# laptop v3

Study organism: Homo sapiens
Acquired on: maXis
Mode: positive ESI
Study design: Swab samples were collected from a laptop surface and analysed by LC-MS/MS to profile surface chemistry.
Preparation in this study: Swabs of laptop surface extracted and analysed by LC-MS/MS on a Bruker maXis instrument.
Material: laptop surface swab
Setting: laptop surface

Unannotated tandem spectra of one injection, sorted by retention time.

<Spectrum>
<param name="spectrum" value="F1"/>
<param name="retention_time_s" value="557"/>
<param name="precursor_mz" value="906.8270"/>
<moz>158.964 226.953 265.961 294.936 336.082 362.925 363.927 378.861 420.886 430.854 430.915 431.912 440.945 498.894 498.926 555.402 566.891 634.880 636.867 702.855 702.915 770.845 837.636 862.232 875.644 903.376 903.660 904.645</moz>
<rel>205 999 240 205 130 539 125 128 133 140 373 140 120 193 215 115 323 396 128 118 123 218 130 123 120 133 378 160</rel>
</Spectrum>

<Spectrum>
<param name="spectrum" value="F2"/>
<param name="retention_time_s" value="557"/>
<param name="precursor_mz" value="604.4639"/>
<moz>84.112 129.988 158.969 170.811 172.113 197.976 226.950 265.964 266.009 294.945 298.904 305.176 319.192 320.182 347.216 348.225 362.909 401.938 441.151 517.353 539.333 553.576 601.196 601.576 602.303 602.427 602.552 604.466</moz>
<rel>171 714 390 197 160 299 284 940 200 310 168 222 379 255 999 365 204 211 204 193 219 179 179 252 175 211 175 492</rel>
</Spectrum>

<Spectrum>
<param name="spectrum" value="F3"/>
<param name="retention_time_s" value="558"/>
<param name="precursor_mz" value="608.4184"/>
<moz>125.118 129.985 130.990 132.983 158.995 180.071 184.069 196.979 211.063 218.094 220.143 226.944 226.984 243.948 265.966 266.969 267.974 276.971 299.169 440.537 469.389 575.960 603.894 604.510 605.460 605.516 606.459 608.420</moz>
<rel>114 122 116 114 106 96 101 114 111 96 101 176 132 98 145 104 122 106 104 106 96 129 148 98 116 98 142 999</rel>
</Spectrum>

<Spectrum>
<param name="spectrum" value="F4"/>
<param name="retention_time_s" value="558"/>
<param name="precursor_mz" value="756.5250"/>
<moz>133.001 149.128 158.964 196.898 219.135 226.949 227.950 265.961 269.121 401.977 410.978 419.234 472.414 473.278 482.354 486.999 616.479 627.933 636.147 711.378 712.377 724.552 743.478 748.154 751.939 753.043 754.890 756.525</moz>
<rel>81 77 116 88 75 168 83 135 78 77 74 100 85 86 81 89 80 80 77 78 111 81 105 80 77 77 85 999</rel>
</Spectrum>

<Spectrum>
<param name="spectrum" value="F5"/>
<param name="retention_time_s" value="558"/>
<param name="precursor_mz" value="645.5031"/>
<moz>85.938 129.990 158.964 178.068 213.168 221.979 237.109 265.965 272.216 288.979 317.180 319.237 329.238 341.043 341.216 359.213 360.220 361.234 362.247 362.922 507.866 553.145 578.508 608.422 609.414 642.433 643.438 643.492</moz>
<rel>137 148 173 137 126 120 248 140 181 167 126 123 131 128 117 243 123 999 229 131 123 134 179 193 184 405 156 312</rel>
</Spectrum>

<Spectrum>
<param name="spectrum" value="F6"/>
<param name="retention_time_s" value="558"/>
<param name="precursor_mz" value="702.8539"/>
<moz>84.891 105.011 129.986 148.924 158.966 181.090 226.952 226.984 227.947 228.951 235.146 265.955 294.940 333.742 362.929 373.195 389.230 430.912 447.358 498.907 616.474 634.905 664.944 668.456 699.509 700.023 700.511 702.851</moz>
<rel>99 124 128 105 512 116 999 126 101 114 109 281 105 157 334 93 118 524 97 114 99 114 105 116 423 101 227 99</rel>
</Spectrum>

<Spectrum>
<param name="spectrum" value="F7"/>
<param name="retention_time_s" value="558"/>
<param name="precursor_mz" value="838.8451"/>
<moz>158.960 226.949 227.954 243.937 265.961 280.121 294.861 294.944 309.366 333.208 333.946 352.896 362.926 379.948 401.936 430.911 469.925 498.905 499.924 500.899 562.911 566.890 567.880 634.873 702.853 769.549 770.908 836.522</moz>
<rel>185 999 125 196 209 132 162 241 135 130 119 143 721 125 209 731 151 180 130 125 125 260 143 143 212 135 122 228</rel>
</Spectrum>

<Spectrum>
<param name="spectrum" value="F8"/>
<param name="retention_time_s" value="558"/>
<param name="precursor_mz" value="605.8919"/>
<moz>107.970 109.095 120.089 129.993 151.968 156.985 158.968 187.074 197.974 226.948 265.143 265.971 266.976 275.045 291.167 292.173 301.163 305.178 347.223 349.252 365.149 399.262 405.217 412.361 494.988 589.439 602.415 603.453</moz>
<rel>166 122 125 437 137 143 125 137 347 210 117 189 131 128 143 125 122 131 999 128 131 131 117 122 119 134 128 428</rel>
</Spectrum>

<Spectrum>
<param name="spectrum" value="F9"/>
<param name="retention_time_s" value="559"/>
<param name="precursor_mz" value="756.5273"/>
<moz>107.081 124.088 159.964 216.925 226.949 349.364 352.886 362.938 401.945 411.358 429.290 470.298 473.282 485.281 495.356 500.321 685.296 688.136 692.571 693.584 711.367 712.388 721.496 748.693 753.992 754.523 754.635 756.527</moz>
<rel>28 29 30 46 85 31 40 66 51 32 28 46 36 36 30 36 29 30 31 36 57 29 29 29 29 37 34 999</rel>
</Spectrum>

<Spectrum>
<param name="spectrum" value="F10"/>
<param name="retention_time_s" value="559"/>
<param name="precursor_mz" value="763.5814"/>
<moz>90.978 133.068 158.964 173.127 201.008 214.160 226.871 226.951 306.905 317.205 353.224 401.945 429.294 433.346 503.341 525.412 551.393 627.370 675.586 706.816 728.038 744.699 747.295 759.576 760.054 760.565 761.557 763.585</moz>
<rel>142 171 159 131 219 174 137 999 165 148 222 211 134 157 134 154 142 142 134 159 242 154 137 171 137 313 296 774</rel>
</Spectrum>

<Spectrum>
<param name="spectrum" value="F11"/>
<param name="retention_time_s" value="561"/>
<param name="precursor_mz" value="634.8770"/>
<moz>60.955 72.076 94.110 95.936 123.937 158.965 172.090 197.977 210.203 226.952 227.962 265.961 265.996 282.969 294.936 320.194 327.156 349.205 355.296 362.924 430.910 494.322 569.461 631.419 631.483 631.935 632.242 632.920</moz>
<rel>90 93 76 71 88 337 80 106 73 999 106 116 81 71 108 73 71 80 81 365 390 88 75 80 141 86 73 71</rel>
</Spectrum>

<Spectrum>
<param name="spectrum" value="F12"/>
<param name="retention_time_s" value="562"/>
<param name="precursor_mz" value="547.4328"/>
<moz>129.989 151.976 158.957 191.066 217.077 263.160 264.164 265.966 298.347 307.972 346.060 377.329 403.310 445.341 460.474 487.390 540.814 545.373 545.417 545.562 545.715 547.436</moz>
<rel>123 120 115 76 151 999 128 99 97 65 65 104 60 146 94 104 50 86 156 81 68 376</rel>
</Spectrum>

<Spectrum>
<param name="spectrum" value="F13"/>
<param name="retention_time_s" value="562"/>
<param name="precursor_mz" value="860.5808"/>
<moz>165.009 185.037 216.912 226.952 237.104 249.162 265.955 265.992 287.234 373.195 401.989 422.302 485.325 518.393 563.359 584.477 757.522 773.672 792.596 793.421 793.494 793.602 794.603 795.607 814.568 844.646 857.597 858.652</moz>
<rel>85 93 75 85 75 90 78 75 73 77 77 80 80 88 86 75 78 77 999 77 90 637 240 116 106 85 75 108</rel>
</Spectrum>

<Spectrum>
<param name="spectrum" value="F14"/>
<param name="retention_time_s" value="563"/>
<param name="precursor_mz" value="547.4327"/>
<moz>128.064 140.055 145.122 161.131 162.936 179.008 184.889 219.774 235.139 263.160 264.170 267.125 269.212 277.964 307.020 337.096 338.093 377.243 390.230 457.254 462.306 487.442 526.273 544.410 545.250 545.417 545.510 547.431</moz>
<rel>85 102 142 114 77 63 159 159 88 999 80 91 102 88 88 74 111 122 68 71 171 91 88 88 102 185 108 293</rel>
</Spectrum>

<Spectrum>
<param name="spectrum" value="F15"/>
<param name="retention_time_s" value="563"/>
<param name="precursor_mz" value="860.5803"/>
<moz>164.945 176.030 195.102 226.952 265.010 265.149 265.979 294.932 362.923 419.222 430.197 447.380 449.454 451.332 482.301 483.311 486.902 615.398 642.935 776.749 790.538 792.593 793.595 793.659 794.601 795.581 832.087 857.639</moz>
<rel>70 61 62 135 57 61 158 74 79 58 62 55 56 64 138 88 57 61 58 57 70 999 600 168 168 93 61 80</rel>
</Spectrum>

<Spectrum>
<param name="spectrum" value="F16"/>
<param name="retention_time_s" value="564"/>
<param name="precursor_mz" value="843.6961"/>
<moz>129.988 158.965 217.093 219.094 226.952 227.951 243.103 243.946 265.961 278.143 278.255 304.979 362.928 377.234 388.147 402.240 405.216 431.257 433.343 433.428 434.348 435.343 445.264 451.354 452.361 515.361 585.321 771.576</moz>
<rel>145 80 48 44 181 42 42 70 78 49 46 51 52 43 53 51 43 45 999 50 437 108 60 147 86 49 47 48</rel>
</Spectrum>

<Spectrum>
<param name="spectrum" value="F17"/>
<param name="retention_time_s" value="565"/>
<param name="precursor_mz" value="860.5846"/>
<moz>119.021 129.983 151.970 185.034 187.890 197.978 226.952 250.155 265.964 296.926 304.975 348.999 401.933 430.917 483.312 522.311 577.392 601.370 675.310 774.561 792.591 793.599 793.662 794.604 795.605 795.841 815.654 857.629</moz>
<rel>140 137 160 134 134 171 400 131 197 137 134 148 131 174 131 146 157 151 131 140 999 808 305 303 197 160 166 377</rel>
</Spectrum>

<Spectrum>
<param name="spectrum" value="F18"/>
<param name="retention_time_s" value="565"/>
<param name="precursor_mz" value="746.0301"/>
<moz>173.151 218.841 226.951 231.202 239.963 247.191 251.169 265.966 272.701 337.099 362.919 363.839 401.933 447.929 495.315 541.963 551.401 581.854 709.380 710.384 711.788 713.460 714.029 722.775 743.533 743.622 744.049 744.529</moz>
<rel>136 157 224 144 133 149 139 272 181 229 141 128 408 139 133 136 144 146 999 333 149 144 155 146 336 144 208 264</rel>
</Spectrum>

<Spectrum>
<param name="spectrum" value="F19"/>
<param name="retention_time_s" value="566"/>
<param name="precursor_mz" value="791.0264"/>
<moz>211.956 226.950 265.964 266.963 317.920 326.947 337.103 362.929 363.934 379.917 422.890 430.905 479.184 517.786 521.072 537.912 565.740 678.830 756.527 757.032 757.535 757.725 758.035 763.879 787.568 787.593 788.567 788.612</moz>
<rel>89 350 134 67 103 82 70 134 70 71 71 92 71 70 66 97 71 67 999 672 517 71 192 68 80 85 148 94</rel>
</Spectrum>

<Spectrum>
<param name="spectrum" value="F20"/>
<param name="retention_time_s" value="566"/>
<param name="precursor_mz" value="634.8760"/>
<moz>67.925 129.989 147.001 158.964 191.844 226.953 228.959 247.142 255.937 265.965 283.258 295.161 307.191 310.847 312.979 331.207 338.115 362.926 423.095 430.914 430.960 431.917 566.906 631.440 631.501 632.452 632.498 632.950</moz>
<rel>55 54 66 164 60 999 70 62 81 64 53 59 57 65 55 64 55 334 59 226 90 77 59 115 115 93 104 57</rel>
</Spectrum>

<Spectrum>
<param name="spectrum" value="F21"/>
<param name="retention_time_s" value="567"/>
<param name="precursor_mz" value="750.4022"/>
<moz>90.974 158.967 216.918 223.115 226.947 236.976 255.925 315.055 335.083 387.209 469.285 470.263 473.131 488.205 582.397 631.424 637.282 647.476 653.325 693.336 694.340 695.344 709.382 710.385 711.373 712.378 731.576 748.531</moz>
<rel>108 176 106 128 211 117 112 134 112 143 112 125 103 106 114 150 121 121 156 154 112 152 999 491 669 222 134 108</rel>
</Spectrum>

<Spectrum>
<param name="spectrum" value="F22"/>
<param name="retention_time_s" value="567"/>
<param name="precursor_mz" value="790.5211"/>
<moz>158.962 226.952 265.963 266.971 367.936 383.204 430.919 447.910 470.911 540.229 566.893 619.421 715.976 721.510 727.462 728.192 751.951 753.435 756.524 757.032 757.532 758.022 759.237 759.566 774.607 787.559 787.611 788.067</moz>
<rel>164 482 314 113 120 111 128 164 109 109 170 107 109 124 126 109 115 111 952 999 448 251 111 107 113 178 105 138</rel>
</Spectrum>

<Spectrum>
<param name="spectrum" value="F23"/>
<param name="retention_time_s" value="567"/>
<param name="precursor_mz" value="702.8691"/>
<moz>47.989 90.975 115.048 158.964 181.162 186.970 216.913 226.954 227.054 227.957 232.134 362.931 374.195 401.227 420.231 430.907 431.923 552.378 562.354 582.407 589.415 601.473 608.090 633.551 636.523 660.087 699.003 700.634</moz>
<rel>99 84 79 692 84 79 88 999 105 90 79 209 77 88 77 127 75 81 95 81 79 138 88 84 75 94 77 88</rel>
</Spectrum>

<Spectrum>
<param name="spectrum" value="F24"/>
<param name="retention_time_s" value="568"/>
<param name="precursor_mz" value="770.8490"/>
<moz>135.008 136.032 157.118 158.965 176.794 195.008 226.817 226.952 255.938 262.252 265.967 294.941 322.679 328.322 362.921 430.915 431.961 432.912 485.299 498.896 522.776 566.891 572.536 634.878 636.523 702.867 767.434 767.578</moz>
<rel>71 53 51 95 64 48 49 999 51 54 115 98 65 51 325 312 50 72 79 164 55 89 52 86 65 72 49 64</rel>
</Spectrum>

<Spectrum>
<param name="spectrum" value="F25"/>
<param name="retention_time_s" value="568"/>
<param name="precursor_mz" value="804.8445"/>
<moz>143.982 158.963 159.801 197.974 226.950 255.048 265.960 266.255 294.941 333.949 362.920 363.927 430.918 469.917 498.903 502.324 566.901 576.930 609.106 634.882 688.147 702.865 709.452 743.891 801.598 801.639 802.065 802.591</moz>
<rel>137 347 154 121 999 121 243 152 177 121 233 116 205 147 126 116 157 121 126 149 129 147 131 121 185 134 126 144</rel>
</Spectrum>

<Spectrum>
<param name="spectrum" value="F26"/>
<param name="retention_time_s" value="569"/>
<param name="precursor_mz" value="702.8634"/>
<moz>90.978 120.082 125.098 129.988 135.094 158.963 184.885 197.974 226.951 228.957 262.101 271.183 292.921 294.934 301.186 326.932 333.211 352.911 401.218 406.207 428.306 430.915 633.433 633.549 641.363 642.416 699.516 699.607</moz>
<rel>109 104 70 83 97 543 70 83 999 94 82 69 91 113 72 75 72 74 77 70 77 86 70 70 70 93 72 70</rel>
</Spectrum>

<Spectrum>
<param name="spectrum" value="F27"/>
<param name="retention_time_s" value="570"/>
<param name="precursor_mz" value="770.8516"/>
<moz>158.965 180.112 190.215 199.003 226.123 226.951 227.954 250.247 262.255 263.249 265.956 294.939 321.911 339.061 362.927 430.912 452.542 452.661 474.249 485.286 486.281 498.899 566.886 574.559 590.549 633.367 702.855 752.592</moz>
<rel>145 51 57 48 54 999 69 74 206 63 91 140 55 49 410 310 49 51 61 95 57 99 126 54 70 48 55 84</rel>
</Spectrum>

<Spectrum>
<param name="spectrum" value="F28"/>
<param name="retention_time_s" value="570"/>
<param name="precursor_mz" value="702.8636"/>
<moz>78.094 80.057 90.981 129.987 158.966 204.073 206.857 226.950 227.954 228.957 263.985 264.955 284.049 362.922 363.919 365.146 391.252 401.246 427.868 430.914 496.317 498.899 562.359 587.447 599.476 640.493 686.500 700.511</moz>
<rel>58 55 74 80 716 77 85 999 65 101 57 63 80 212 65 60 57 58 57 83 58 61 57 58 68 64 58 68</rel>
</Spectrum>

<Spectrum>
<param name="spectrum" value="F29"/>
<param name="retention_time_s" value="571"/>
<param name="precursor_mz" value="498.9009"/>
<moz>52.923 90.974 154.010 158.965 159.156 225.256 226.953 228.955 252.868 253.114 265.976 272.082 294.937 295.015 295.938 304.975 320.130 346.782 353.151 362.917 362.968 363.932 365.130 413.267 461.820 479.468 496.326 497.319</moz>
<rel>84 82 104 693 67 58 999 58 74 60 58 72 185 65 62 63 65 65 68 68 58 72 60 68 65 65 86 82</rel>
</Spectrum>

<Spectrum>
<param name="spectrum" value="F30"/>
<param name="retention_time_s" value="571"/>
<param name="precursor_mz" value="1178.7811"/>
<moz>46.904 129.993 161.134 198.156 226.953 265.963 294.944 305.003 324.958 362.922 369.188 414.699 430.908 488.761 498.901 499.250 499.943 564.880 598.488 608.532 634.871 635.881 638.979 640.941 702.860 702.892 763.627 1042.797</moz>
<rel>95 100 100 100 999 182 131 97 135 514 91 91 462 108 280 93 95 91 100 91 100 93 126 97 170 133 118 91</rel>
</Spectrum>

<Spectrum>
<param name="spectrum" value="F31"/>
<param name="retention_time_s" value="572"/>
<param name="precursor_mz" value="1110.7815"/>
<moz>133.079 158.962 168.220 197.969 226.951 227.009 227.959 265.963 321.993 340.339 362.923 423.087 430.914 442.049 469.927 498.902 523.299 566.882 566.927 595.849 695.894 702.869 705.533 760.597 905.139 954.777 974.833 1076.672</moz>
<rel>78 151 60 64 999 70 145 150 65 57 222 74 286 58 81 86 58 75 64 65 64 63 64 64 64 67 83 58</rel>
</Spectrum>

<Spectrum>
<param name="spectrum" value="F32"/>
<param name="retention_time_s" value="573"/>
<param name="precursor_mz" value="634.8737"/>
<moz>93.082 119.862 126.852 158.965 159.964 161.022 183.972 213.151 226.950 227.955 252.877 266.914 283.271 294.940 298.921 299.203 301.187 305.163 311.296 321.201 359.863 362.923 376.256 395.204 436.177 455.279 473.213 586.464</moz>
<rel>54 64 54 360 73 55 57 55 999 67 54 54 51 151 51 78 54 54 68 55 57 147 53 53 58 50 54 75</rel>
</Spectrum>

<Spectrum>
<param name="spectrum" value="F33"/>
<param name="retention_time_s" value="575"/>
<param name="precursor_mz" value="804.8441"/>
<moz>134.088 158.968 224.740 226.952 227.959 286.982 294.941 314.956 362.927 363.931 375.277 390.938 409.685 420.253 430.910 469.922 498.898 498.996 566.888 603.411 634.873 661.497 723.990 770.515 770.862 772.562 800.646 802.599</moz>
<rel>113 353 107 999 122 153 171 91 786 213 104 89 93 98 579 100 419 106 293 98 107 96 126 93 155 122 98 104</rel>
</Spectrum>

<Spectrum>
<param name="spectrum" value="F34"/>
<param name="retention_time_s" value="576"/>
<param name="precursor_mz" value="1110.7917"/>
<moz>91.935 158.964 226.950 227.959 265.963 294.945 362.927 362.969 367.086 430.912 431.908 498.901 499.908 566.891 568.903 634.870 691.965 702.860 703.872 704.857 770.848 838.832 839.860 906.829 974.820 975.834 1106.083 1110.800</moz>
<rel>95 150 999 178 92 159 487 124 111 597 124 429 97 492 111 281 101 506 115 97 194 304 155 346 148 95 95 132</rel>
</Spectrum>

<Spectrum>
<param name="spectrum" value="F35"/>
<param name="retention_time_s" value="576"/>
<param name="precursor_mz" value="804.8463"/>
<moz>86.036 129.998 158.963 217.895 226.952 265.957 294.937 302.978 362.926 365.107 393.901 430.915 493.874 498.898 500.895 528.713 537.910 566.883 567.875 634.874 635.003 644.399 702.861 734.333 764.512 770.523 770.847 783.494</moz>
<rel>57 62 389 58 999 103 58 54 419 64 53 464 64 177 64 71 92 97 67 139 55 54 110 58 107 99 132 56</rel>
</Spectrum>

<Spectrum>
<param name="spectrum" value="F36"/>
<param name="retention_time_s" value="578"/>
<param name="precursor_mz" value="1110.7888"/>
<moz>158.964 226.953 318.892 362.925 363.931 430.916 431.923 498.896 498.990 499.023 499.905 566.884 634.873 702.860 765.589 770.853 771.873 772.865 838.833 839.824 872.843 906.840 906.922 974.817 975.821 1008.792 1042.809 1043.040</moz>
<rel>328 999 78 330 84 954 118 428 75 75 84 363 418 404 86 212 122 100 537 110 81 208 75 233 80 118 203 77</rel>
</Spectrum>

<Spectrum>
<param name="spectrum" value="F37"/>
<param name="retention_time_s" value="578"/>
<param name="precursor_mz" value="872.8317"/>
<moz>119.049 158.964 226.952 265.958 294.941 355.865 361.291 362.927 401.939 430.914 431.923 432.909 469.925 498.902 499.934 566.891 568.008 610.264 613.427 615.300 634.866 702.866 734.424 762.824 770.856 838.836 869.605 870.647</moz>
<rel>42 246 999 82 160 42 42 492 102 530 60 52 54 200 41 168 56 46 45 46 257 146 50 47 125 106 47 64</rel>
</Spectrum>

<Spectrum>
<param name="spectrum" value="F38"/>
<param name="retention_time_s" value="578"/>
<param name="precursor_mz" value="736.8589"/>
<moz>151.907 158.964 166.866 226.081 226.107 226.898 226.951 243.178 270.123 294.939 331.891 362.926 363.931 364.935 384.084 385.351 430.913 431.913 432.918 456.863 498.903 563.855 566.891 568.902 634.876 702.487 702.854 704.022</moz>
<rel>35 273 28 34 29 28 999 35 30 131 30 446 31 40 30 29 320 35 45 30 77 33 139 31 85 29 137 31</rel>
</Spectrum>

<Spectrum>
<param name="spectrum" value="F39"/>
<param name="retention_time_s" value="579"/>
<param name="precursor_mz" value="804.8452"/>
<moz>103.936 158.964 226.951 227.951 228.958 286.914 294.941 332.907 362.927 363.932 364.930 399.150 430.915 431.914 432.913 469.925 498.903 547.212 549.391 565.149 566.889 605.890 634.653 634.880 702.859 703.862 770.860 802.586</moz>
<rel>49 341 999 83 48 47 184 51 683 78 61 47 628 93 70 68 215 63 49 48 191 49 53 184 109 83 184 53</rel>
</Spectrum>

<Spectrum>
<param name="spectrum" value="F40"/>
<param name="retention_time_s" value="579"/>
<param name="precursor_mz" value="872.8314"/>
<moz>54.069 111.959 158.961 186.921 226.951 227.955 228.952 287.019 294.940 296.932 300.973 333.950 362.926 369.238 430.912 437.191 465.202 469.926 498.903 566.889 582.853 634.876 702.862 770.850 805.922 838.843 869.634 870.520</moz>
<rel>59 84 318 62 999 128 76 66 152 62 59 71 333 74 479 59 92 168 243 148 59 133 156 143 67 250 92 61</rel>
</Spectrum>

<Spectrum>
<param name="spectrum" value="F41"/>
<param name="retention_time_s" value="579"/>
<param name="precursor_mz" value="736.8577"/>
<moz>158.963 172.858 182.218 226.951 265.962 294.937 296.947 312.926 325.198 352.302 355.943 362.926 369.222 371.921 397.088 430.912 431.920 432.912 498.897 532.941 566.883 634.867 636.874 638.873 668.461 702.860 703.884 704.856</moz>
<rel>131 57 49 999 64 165 48 57 68 49 60 468 52 50 50 407 87 49 174 48 246 141 62 57 51 48 48 48</rel>
</Spectrum>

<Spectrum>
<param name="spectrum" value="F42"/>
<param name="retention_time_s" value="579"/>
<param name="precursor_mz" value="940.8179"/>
<moz>158.956 198.955 226.951 265.967 279.143 294.939 362.924 365.685 430.486 430.913 432.923 498.895 537.901 546.351 552.859 566.885 634.873 634.998 636.874 662.004 702.857 717.173 738.525 770.851 771.856 906.818 915.903 937.669</moz>
<rel>189 83 999 84 100 114 449 92 78 389 78 109 75 80 88 336 185 77 80 92 155 77 78 164 178 108 88 116</rel>
</Spectrum>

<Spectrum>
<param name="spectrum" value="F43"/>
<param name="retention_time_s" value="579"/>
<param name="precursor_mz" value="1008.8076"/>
<moz>156.933 158.962 174.083 191.184 226.953 226.990 294.931 295.192 320.955 362.927 401.940 430.912 498.902 566.889 634.890 635.039 675.368 702.860 708.514 713.307 741.850 776.550 809.869 834.401 838.843 847.370 891.068 1005.107</moz>
<rel>86 283 81 69 999 82 69 87 66 295 76 238 249 197 119 81 69 145 69 73 76 76 86 75 168 70 69 67</rel>
</Spectrum>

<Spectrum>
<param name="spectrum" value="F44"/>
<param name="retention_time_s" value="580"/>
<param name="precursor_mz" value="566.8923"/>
<moz>85.005 90.979 138.139 146.116 158.964 159.967 162.945 164.907 203.897 205.918 221.914 226.952 227.952 230.924 265.963 267.168 291.922 294.929 324.862 362.915 362.941 369.215 375.258 407.924 409.834 435.257 447.111 483.483</moz>
<rel>85 113 92 76 960 87 150 101 106 108 76 999 113 76 85 97 108 97 81 87 92 97 110 145 129 110 110 78</rel>
</Spectrum>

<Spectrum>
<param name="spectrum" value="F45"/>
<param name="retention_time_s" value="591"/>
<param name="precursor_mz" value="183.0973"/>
<moz>48.017 71.088 75.051 92.931 97.969 98.970 100.932 112.955 112.971 113.937 113.963 114.962 115.960 118.944 124.074 126.972 128.943 130.972 131.992 140.952 141.958 143.962 149.982 167.993 180.908</moz>
<rel>48 64 79 51 999 156 227 120 74 68 147 96 61 82 53 95 51 56 57 121 120 58 65 58 62</rel>
</Spectrum>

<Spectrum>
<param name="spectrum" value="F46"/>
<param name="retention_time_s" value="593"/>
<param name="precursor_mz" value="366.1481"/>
<moz>105.031 141.975 188.930 199.064 199.980 202.864 207.109 209.906 238.942 241.006 253.874 257.138 266.956 279.862 285.861 286.941 289.862 295.937 305.055 308.332 314.850 321.882 322.328 323.164 325.862 330.354 364.298 364.397</moz>
<rel>614 742 657 728 871 714 585 757 828 600 585 628 643 714 643 999 600 685 600 757 614 643 699 614 914 671 714 614</rel>
</Spectrum>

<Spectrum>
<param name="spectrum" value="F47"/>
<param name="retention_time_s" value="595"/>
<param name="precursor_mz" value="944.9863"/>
<moz>199.081 465.206 527.205 548.995 560.776 601.898 638.893 640.709 663.878 727.424 734.128 737.240 741.744 760.004 764.567 764.836 767.616 785.938 798.796 805.843 809.895 812.665 819.602 836.913 866.206 869.117 914.502 944.997</moz>
<rel>216 263 187 240 204 216 204 298 216 263 193 245 286 199 292 228 263 240 193 269 193 222 193 251 275 257 245 999</rel>
</Spectrum>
